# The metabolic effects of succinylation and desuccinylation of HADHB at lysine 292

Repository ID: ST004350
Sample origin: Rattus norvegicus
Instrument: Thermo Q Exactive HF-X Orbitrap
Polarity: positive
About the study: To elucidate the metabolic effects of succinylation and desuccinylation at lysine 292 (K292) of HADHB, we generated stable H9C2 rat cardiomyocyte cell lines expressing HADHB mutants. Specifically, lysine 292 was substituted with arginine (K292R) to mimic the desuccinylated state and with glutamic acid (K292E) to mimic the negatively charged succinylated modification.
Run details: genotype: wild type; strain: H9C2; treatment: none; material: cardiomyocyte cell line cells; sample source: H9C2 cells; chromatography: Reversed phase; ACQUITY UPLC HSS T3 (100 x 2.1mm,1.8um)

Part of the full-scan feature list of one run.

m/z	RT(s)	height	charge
329.923	46	5.4e6	-
279.947	46	5.1e6	-
337.904	46	5.1e6	-
280.093	46	5.0e6	-
447.839	46	4.7e6	-
205.069	46	4.7e6	-
320.966	46	4.7e6	-
387.884	46	4.6e6	-
412.760	46	4.4e6	-
249.983	46	4.2e6	-
339.902	46	4.0e6	-
378.926	46	3.9e6	-
383.115	46	3.8e6	-
142.048	46	3.8e6	-
184.073	46	3.6e6	-
389.880	46	3.2e6	-
273.963	46	3.0e6	-
345.859	46	3.0e6	-
281.944	46	3.0e6	-
350.987	46	2.9e6	-
395.862	46	2.8e6	-
634.815	46	2.6e6	-
505.799	46	2.6e6	-
445.842	46	2.5e6	-
112.037	46	2.3e6	-
630.825	46	2.3e6	-
507.795	46	2.3e6	-
474.916	46	1.8e6	-
223.985	46	1.5e6	-
324.096	46	1.4e6	-
170.033	47	1.1e7	-
265.112	47	9.0e6	-
244.080	47	8.3e6	-
195.099	47	2.7e6	-
83.022	47	2.5e6	-
449.831	47	2.2e6	-
226.045	48	1.1e7	-
289.931	48	8.5e6	-
374.038	48	7.6e6	-
352.056	48	6.9e6	-
